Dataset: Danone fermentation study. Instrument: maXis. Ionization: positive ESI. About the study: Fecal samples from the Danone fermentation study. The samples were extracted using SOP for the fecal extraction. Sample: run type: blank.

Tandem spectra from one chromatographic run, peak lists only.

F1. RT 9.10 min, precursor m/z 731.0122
strong (>30%): 87.0424 99.0792 337.1069 727.4685 727.9597 727.9892 728.4858 731.0155
medium (5-30%): 95.0893 117.0901 137.1068 145.1054 157.1246 175.1389 190.9024 220.8638 262.7115 336.3543 337.2458 389.2460 546.3724 587.5564 631.4026 689.4586 706.8123 728.5437 728.9871 729.4846

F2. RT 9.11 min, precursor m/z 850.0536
strong (>30%): 807.9990
medium (5-30%): 117.0913 175.1323 204.1571 233.1756 245.9353 247.9314 262.1931 291.2161 365.1316 675.9818 809.0037 810.0080
weak (<5%): 99.0781 115.0783 137.1087 235.2210 246.9124 319.9385 320.2344 357.9565 359.9487 465.3438 543.9585 563.9806 655.9642 676.9808 789.9906

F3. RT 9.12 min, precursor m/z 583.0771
strong (>30%): 75.0415 80.9488 82.9441 108.0872 115.0819 117.0872 140.1068 186.1066 190.8972 244.1656 267.1767 282.1909 282.2775 283.2822 296.2578 310.1593 310.3092 331.2337 337.1065 361.2331 399.2824 409.2589 409.7669 418.7867 487.3481 545.3607 579.6630 580.5702

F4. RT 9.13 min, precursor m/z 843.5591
strong (>30%): 843.5538
medium (5-30%): 87.0437 337.1055 808.0115 821.0532 841.0842 841.5737
weak (<5%): 88.0478 115.0745 175.1318 200.1203 203.1273 229.1471 233.1796 273.1835 316.1924 319.9262 365.1056 545.3726 563.9639 591.3712 743.0009 746.1997 791.5316 820.5440 839.9203 840.8911 841.9000

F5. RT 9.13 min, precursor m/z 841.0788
strong (>30%): 87.0454 175.1344 337.1071 820.5774 841.0871
medium (5-30%): 117.0915 145.0846 229.1412 233.1765 243.1606 277.1598 284.7008 301.2136 338.1156 359.2054 591.3703 632.9447 748.8129 779.4564 792.0308 821.0577 821.5621 837.0378 837.2206 838.2638 839.1219 839.2091 839.5054

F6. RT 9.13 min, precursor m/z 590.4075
strong (>30%): 587.5486 588.5515 590.4060
medium (5-30%): 310.3090
weak (<5%): 91.1121 587.4199 588.8676

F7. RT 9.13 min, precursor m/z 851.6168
strong (>30%): 807.9998
medium (5-30%): 87.0458 117.0919 146.1134 159.1405 175.1341 233.1758 291.2208 675.9774 808.9984 850.0586
weak (<5%): 115.0746 157.1243 190.8985 204.1447 208.9678 212.9123 215.9663 246.9192 248.9146 254.9735 262.1984 319.9334 359.9472 411.9418 563.9731 805.5162 809.9965

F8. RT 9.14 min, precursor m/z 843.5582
strong (>30%): 841.5814 843.5615
medium (5-30%): 87.0436 203.1296 337.1049 820.5590 841.0775 841.9064
weak (<5%): 81.0305 88.0481 101.0983 117.0872 145.0842 157.1196 175.9878 200.1213 229.1442 233.1771 258.1693 272.1825 747.4990 807.9900 821.0524 821.5411 822.0620 839.6033 840.8987 841.2369

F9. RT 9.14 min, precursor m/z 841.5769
strong (>30%): 87.0435 337.1057 820.5421 821.0557 841.5860
medium (5-30%): 81.0326 99.0801 101.0973 134.1188 173.1153 186.1298 203.1263 255.1314 287.1931 365.1363 383.2548 399.2345 587.5350 705.0120 769.5201 772.5287 777.4077 821.5548 822.0938 839.0621 839.1147 839.5908 839.8012

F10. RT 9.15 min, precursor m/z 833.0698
strong (>30%): 87.0435
medium (5-30%): 81.0315 88.0480 117.0907 118.1023 145.0850 157.1188 175.1314 200.1195 203.1252 229.1471 233.1730 234.1786 258.1653 287.1693 287.6827 316.2068 316.7126 319.2110 337.1035 338.1112 345.2273 379.2404 426.2177 487.3314 808.0052 823.5277 830.0391

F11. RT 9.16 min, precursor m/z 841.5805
strong (>30%): 87.0438 337.1045 821.0556 841.5764
medium (5-30%): 81.0308 88.0497 108.0820 175.1283 203.1230 224.1408 229.1419 233.1763 261.1648 281.1976 287.1797 306.1877 330.7251 338.1012 365.1355 371.2420 603.4059 677.4434 798.5710 820.5516 821.5582 822.0523 837.5580 838.5761

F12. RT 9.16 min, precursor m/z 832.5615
strong (>30%): 87.0436
medium (5-30%): 81.0314 99.0797 115.0741 117.0906 145.0876 200.1227 203.1256 215.1418 229.1406 233.1365 233.1751 235.1656 244.1701 246.9166 258.1617 261.1712 261.2981 287.1814 316.2070 319.2095 322.7411 337.1086 417.2390 465.3376 563.9661 631.4097 707.4551

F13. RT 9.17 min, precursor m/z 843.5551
strong (>30%): 841.0781 841.5806 843.5568
medium (5-30%): 87.0434 337.1061 820.5607
weak (<5%): 81.0295 117.0867 175.1329 200.1227 203.1251 229.1427 233.1660 248.9135 273.1774 286.2225 338.1069 677.4136 690.4542 756.9839 807.9978 839.6100 839.9308 840.2592 840.5822 841.0110 841.2391 841.9091

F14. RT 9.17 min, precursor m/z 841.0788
strong (>30%): 87.0429 841.0779
medium (5-30%): 99.0804 117.0902 145.0818 157.0803 175.1334 203.1266 229.1457 233.1742 258.1733 291.2137 337.1169 341.1865 365.1355 417.2377 422.2547 429.2842 791.5282 792.0349 792.5286 820.5558 821.0561 821.5106 821.5596 838.5997 838.6841 839.0982

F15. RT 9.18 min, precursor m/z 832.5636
strong (>30%): 87.0440 117.0928 200.1234 203.1276 229.1445 258.1626
medium (5-30%): 81.0316 90.0563 101.0953 145.0844 175.1340 204.1314 218.1438 233.1750 233.9865 261.1700 287.1790 287.6852 316.2057 325.2057 337.1085 338.1089 345.2015 417.2414 418.2407 777.5356 828.5300 829.0698

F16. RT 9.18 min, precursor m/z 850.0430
strong (>30%): 808.0006
medium (5-30%): 87.0448 115.0728 117.0909 175.1342 175.9886 227.9250 233.1742 291.2146 675.9911 809.0004 809.9978 850.0482
weak (<5%): 157.1259 229.7848 245.9384 248.9167 299.9291 319.9481 337.9484 359.9399 451.9562 543.9550 563.9712 655.9611 695.9905 807.7451 808.9321

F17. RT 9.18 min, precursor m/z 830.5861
strong (>30%): 87.0438 229.1464
medium (5-30%): 81.0303 101.0937 117.0899 145.0872 159.1504 175.1329 200.1187 203.1300 219.1360 230.1396 233.1757 258.1656 261.1643 284.7062 287.1830 287.6841 319.2137 337.1079 341.1890 374.2594 534.3331 679.8463 784.3306 807.9808 828.2401 828.4222

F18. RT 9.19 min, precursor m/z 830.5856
strong (>30%): 87.0431 203.1295 258.1615
medium (5-30%): 81.0313 88.0463 101.0970 117.0941 157.1218 175.1313 195.1502 200.1245 213.1106 229.1440 233.1777 244.1647 261.1707 262.1999 284.7089 287.1841 316.2097 337.1026 341.1872 349.2672 425.2194 453.9974 457.2728 707.4523 828.5465

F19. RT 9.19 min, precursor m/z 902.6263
strong (>30%): 900.6164 900.6577 902.6174
medium (5-30%): 101.0681 101.0950 124.9247 143.0737 160.8953 203.1293 215.1720 236.1598 273.1932 337.1093 366.1512 399.0416 405.3026 569.8203 587.5490 588.5474 620.4037 727.9530 735.4590 763.8520 814.5656 898.9363 899.2861 899.9668 900.1461

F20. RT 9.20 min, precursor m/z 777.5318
strong (>30%): 693.9908 736.0385 777.5336
medium (5-30%): 81.0302 87.0432 90.9819 157.1231 175.1328 176.1378 210.9610 233.1683 264.1810 284.8691 297.9342 337.1019 337.9511 429.9519 449.9625 541.9698 561.9811 679.4491 694.9125 694.9936 737.0526 774.8655 775.0710 775.5599 775.6151

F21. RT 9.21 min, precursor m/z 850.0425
strong (>30%): 807.9998 850.0500
medium (5-30%): 117.0913 175.1356 245.9378 675.9723 809.0056 809.9971
weak (<5%): 99.0818 212.9166 227.9243 233.1711 236.9605 246.9207 247.9303 262.1976 319.9289 353.9265 359.9442 411.9401 431.9484 469.3803 546.3695 552.0089 695.9778 803.2856 807.8390 846.0657

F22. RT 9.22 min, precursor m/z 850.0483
strong (>30%): 808.0024
medium (5-30%): 675.9799 809.0049 850.0517
weak (<5%): 87.0443 233.1773 256.9674 297.9321 337.1062 359.9524 471.9599 523.9512 563.9553 583.9639 655.9691 676.9946 695.9946 806.5533 810.0114 846.5916

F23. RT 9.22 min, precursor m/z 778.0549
strong (>30%): 693.9894
medium (5-30%): 81.0294 87.0446 99.0801 115.0737 152.9963 157.1253 175.1255 176.1471 243.9406 299.9268 337.1123 561.9821 563.3984 693.8432 695.0041 695.9927 736.0355 775.0722 775.5479 776.0654 776.5336
weak (<5%): 79.0556 226.9724 305.8628 316.2133 322.9307 775.2457

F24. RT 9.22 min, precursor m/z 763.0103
strong (>30%): 81.0308 99.0800 115.0749 117.0892 157.1228 175.1302 177.1189 206.1413 233.1726 273.1869 760.0463 763.0186
medium (5-30%): 87.0467 186.1298 215.1660 235.1693 369.2353 401.0070 421.2253 425.2172 429.2761 467.3059 693.9872 711.0032 719.5009 722.0173 739.5106 760.5384

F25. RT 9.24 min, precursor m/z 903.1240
strong (>30%): 903.1264
medium (5-30%): 313.2002 737.5378 900.1362 900.1757 900.6423 901.6227
weak (<5%): 88.0515 108.0769 117.0890 176.1364 191.9018 231.1644 289.1963 293.2298 301.7068 337.1089 365.9386 466.2811 477.3808 566.9000 586.5140 587.5405 702.0302 735.4317 800.4710 894.4675 901.1458

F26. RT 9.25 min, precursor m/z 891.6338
strong (>30%): 117.0906 175.1328 215.1452 291.2179
medium (5-30%): 81.0312 87.0409 99.0770 115.0734 117.0631 118.0916 186.1267 190.9072 233.1740 244.1672 258.1700 273.1881 299.7342 302.2066 302.7102 331.2305 349.2616 360.2531 429.2729 429.2958 777.5427 840.8867 841.9495 887.6315

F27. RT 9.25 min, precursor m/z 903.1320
strong (>30%): 903.1238
medium (5-30%): 117.0897 900.1467 900.6462 901.1473 901.6199
weak (<5%): 133.0855 158.1283 175.1303 204.1640 208.9062 215.1362 281.1395 337.0996 381.9615 399.2626 429.2808 569.3049 587.5584 679.4590 735.4648 737.5065 835.5800 899.1570 899.2435 899.6149 901.0794 901.2369

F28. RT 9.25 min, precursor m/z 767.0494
strong (>30%): 99.0840 177.1206 206.1380 763.0142 763.5037 763.8301 764.1472 764.1918 764.5297 764.8630 765.1832
medium (5-30%): 87.0450 117.0918 157.1255 175.1336 207.0880 215.1640 233.1619 233.1794 235.1570 264.1906 293.1958 365.1328 376.7192 425.2205 763.2026 764.0000 765.5361

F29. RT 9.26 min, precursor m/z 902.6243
strong (>30%): 902.6269
medium (5-30%): 900.1523 900.6413
weak (<5%): 117.0931 175.1358 233.1414 244.1609 255.1588 273.1971 287.1660 292.7117 314.2055 337.0998 365.1256 476.7137 567.0630 592.9267 735.4619 736.4551 787.8401 876.3168 879.0971 892.6345 899.1318 899.2748 899.6261 900.0142 900.2374

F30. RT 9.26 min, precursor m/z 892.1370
strong (>30%): 117.0918 175.1317 233.1748 244.1655
medium (5-30%): 81.0312 87.0424 101.0755 115.0746 118.0970 173.1153 186.1252 190.9001 215.1473 233.1499 273.1890 291.2218 292.2208 299.7405 302.2118 429.2841 430.2867 505.8716 619.4144 737.5281 814.5764 888.6010 889.1002 890.1577

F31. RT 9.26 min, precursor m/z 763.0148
strong (>30%): 99.0798 157.1217 763.0137
medium (5-30%): 87.0472 115.0737 117.0902 159.1384 173.1162 175.1301 206.1418 234.1774 235.1657 264.1885 273.2027 296.1951 337.1031 365.1331 425.2152 429.2800 545.3738 549.3787 693.9881 739.5245 740.0013 740.5003 760.0342 760.5292 761.0363

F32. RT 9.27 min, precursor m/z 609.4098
strong (>30%): 609.4157
medium (5-30%): 99.0798 147.1141 169.0434 170.0920 175.1291 186.1297 190.9076 201.0640 213.1099 214.1482 216.1344 234.1759 244.1784 248.1629 249.0608 273.1860 293.1063 297.1088 313.1949 347.0051 438.7714 458.3013 487.7497 563.3735 602.4468 603.0729 606.3885

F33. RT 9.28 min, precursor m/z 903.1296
strong (>30%): 903.1277
medium (5-30%): 900.1561 900.6379 901.1635 901.6192
weak (<5%): 87.0428 101.0671 101.0936 175.1319 186.1214 233.1740 244.1882 253.8449 302.1995 337.1056 401.1713 425.2261 429.2780 504.3287 534.3975 587.5666 735.4606 738.5099 899.2770 899.6155 900.0541 901.0699 901.5551

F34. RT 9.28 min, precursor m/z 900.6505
strong (>30%): 117.0914 337.1013 900.6455
medium (5-30%): 97.0637 99.0785 101.0959 115.0804 175.0748 175.1270 186.1198 189.0232 233.1778 313.1958 338.1071 338.6974 365.1343 564.3820 709.1450 793.5472 822.6945 827.5274 835.3166 841.9022 858.6242 897.6649 898.6792 898.7539 899.1449

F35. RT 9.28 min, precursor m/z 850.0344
strong (>30%): 808.0010
medium (5-30%): 87.0428 655.9811 675.9806 807.9352 809.0120 850.0454
weak (<5%): 117.0907 175.9893 233.1729 245.9356 246.9262 247.1765 319.9352 337.1052 359.9402 431.9460 523.9570 563.9625 675.9236 676.9929 693.9986

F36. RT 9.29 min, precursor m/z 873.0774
strong (>30%): 870.0978 873.0809
medium (5-30%): 87.0414 117.0906 203.1262 233.1777 849.5862 850.0881 850.5959 870.6013 871.1017
weak (<5%): 81.0306 145.0891 207.1236 231.1631 302.2202 327.2135 337.1061 340.7418 365.1376 366.1346 435.2310 523.3906 821.4500 827.5628 838.6209 869.1165 870.9097

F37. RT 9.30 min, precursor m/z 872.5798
strong (>30%): 870.0981 870.6012 872.5775
medium (5-30%): 87.0428 365.1324 849.5797 850.5753
weak (<5%): 115.0744 117.0923 145.0847 173.1316 175.1358 185.1202 203.1278 214.1374 229.1406 233.1746 281.1755 298.6905 337.1041 451.1166 457.2792 560.5112 591.3721 820.5458 826.5745 851.0804 870.9340

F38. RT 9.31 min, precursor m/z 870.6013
strong (>30%): 87.0431 850.0811 870.6071
medium (5-30%): 81.0314 88.0469 117.0907 145.0837 200.1191 207.1248 261.1657 290.7444 299.2867 319.2285 337.1045 365.1372 517.2825 545.3736 573.3549 704.4725 785.7571 821.0690 823.5474 829.0626 849.5525 867.5391 867.6272 868.1003 868.6207

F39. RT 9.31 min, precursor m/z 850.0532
strong (>30%): 808.0012
medium (5-30%): 87.0438 117.0924 203.1251 245.9377 675.9816 809.0029 850.0563
weak (<5%): 88.0483 165.9428 204.1545 218.1523 233.1738 261.1783 272.2155 287.1984 319.9303 337.1083 349.2513 431.9479 471.9536 523.9449 563.9724 584.9592 655.9731 695.9742 807.8388 846.5806

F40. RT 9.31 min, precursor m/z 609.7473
strong (>30%): 609.7418
medium (5-30%): 87.0531 117.0917 157.1233 162.9087 184.0444 186.1280 190.9093 200.1234 233.1685 244.1643 273.1859 302.2021 380.2472 554.8209 563.5704 607.7726
weak (<5%): 223.9316 305.1057 306.2110 505.3332 554.9177 606.4666 607.3880 607.4913

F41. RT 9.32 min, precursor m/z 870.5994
strong (>30%): 87.0445 870.6026
medium (5-30%): 115.0766 117.0901 145.0875 207.1212 247.1774 284.7184 320.2431 337.1141 365.1395 374.2396 461.0332 563.3849 747.4879 785.5145 787.0157 820.5590 827.0747 849.5717 850.0317 850.0914 850.5606 850.5997 851.5914 867.5704 868.1237 868.6387

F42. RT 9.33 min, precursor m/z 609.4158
strong (>30%): 609.4131
medium (5-30%): 105.0278 117.0925 119.1038 137.1096 142.9382 157.1056 203.1257 215.1603 242.9852 255.1868 270.1409 285.0072 305.8734 337.1067 344.9168 389.2441 487.3379 583.3993 590.3658 602.0801 607.3803

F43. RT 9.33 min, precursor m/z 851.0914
strong (>30%): 807.9996
medium (5-30%): 87.0445 117.0927 203.1212 218.1517 245.9365 675.9840 809.0000
weak (<5%): 175.1314 175.9850 233.1760 261.1662 276.1954 291.2173 297.9273 299.9356 319.9335 328.9713 337.1017 431.9438 501.0102 543.9673 563.9622 655.9804 676.9737 805.5355 809.9958 849.5560

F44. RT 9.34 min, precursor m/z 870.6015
strong (>30%): 87.0444 849.5624 850.0641 870.6022
medium (5-30%): 99.0813 115.0729 145.0882 146.0889 175.1272 203.1281 225.1109 233.1756 287.1857 337.1052 340.8268 365.1363 417.2572 619.4064 727.6005 785.5099 792.6096 799.5029 820.5497 824.0958 851.0676 867.6290 868.1121 868.6397

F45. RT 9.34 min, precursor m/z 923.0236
strong (>30%): 677.9752 789.9866 923.0129
medium (5-30%): 229.9227 245.9370 247.9312 250.9149 319.9333 321.9301 341.9371 433.9401 453.9486 543.9562 545.9531 563.9672 565.9595 566.9614 657.9705 678.9739 790.9931
weak (<5%): 175.9911 246.9238 299.9297 320.9140 339.9413 451.9499 454.9448 807.9941

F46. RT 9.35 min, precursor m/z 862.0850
strong (>30%): 87.0445 203.1292
medium (5-30%): 81.0300 117.0909 145.0851 157.1255 175.1341 191.9014 200.1218 229.1431 233.1722 258.1626 261.1718 287.1876 316.2010 341.2016 358.8210
weak (<5%): 88.0482 159.1360 215.1683 244.1722 259.1631 285.2049 291.2118 461.3057 476.2923 777.5177 778.0272

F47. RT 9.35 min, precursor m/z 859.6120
strong (>30%): 87.0441 229.1441
medium (5-30%): 88.0447 117.0936 175.1317 190.8997 200.1204 203.1286 233.1822 258.1654 287.1856 287.6879 322.7335 365.1388 393.7171 475.2897 857.5679
weak (<5%): 81.0317 90.9113 101.0944 115.0739 145.0844 157.1272 261.1732 374.2543 425.2158 581.4312 695.2922

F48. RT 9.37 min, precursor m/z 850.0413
strong (>30%): 807.9998
medium (5-30%): 87.0435 245.9406 543.9625 655.9732 675.9802 807.8933 809.0026 850.0440
weak (<5%): 88.0481 99.0797 101.0963 115.0764 175.1348 175.9846 203.1261 233.1747 246.9217 248.9225 256.9736 299.9294 320.9159 339.9432 350.2761 359.9482 431.9449 451.9576 807.8307

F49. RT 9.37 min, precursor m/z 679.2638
strong (>30%): 337.1047 365.1372 677.4135
medium (5-30%): 338.1116 366.1377 367.1465 631.4072 632.4025
weak (<5%): 77.0760 87.0475 120.8752 140.9578 173.1472 175.1294 193.1066 206.1182 226.9539 283.7025 336.2566 340.2536 366.0610 593.3965 597.9569 599.9685 607.4026 627.1677 663.4432 675.4510

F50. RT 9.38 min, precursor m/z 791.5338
strong (>30%): 190.9027 789.5544 791.5333
medium (5-30%): 81.0314 87.0462 99.0402 99.0739 157.1228 159.0713 159.1331 190.8781 215.1684 235.1609 284.8060 337.0919 338.1193 371.2478 489.6779 589.7220 641.4429 740.5110 766.5057 769.0546 769.5327 787.5570 788.5320 789.0480 789.5081

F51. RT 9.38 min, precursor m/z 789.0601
strong (>30%): 190.9001 191.8984 206.1422 233.1781 785.5093 786.0039 786.5154 787.0468
medium (5-30%): 87.0410 99.0818 117.0912 157.1242 165.0881 175.0068 176.1375 188.2122 224.1734 371.2415 429.2939 525.4870 590.3615 619.3615 748.4763 751.3101 770.0717 785.4694 786.1808 789.0576
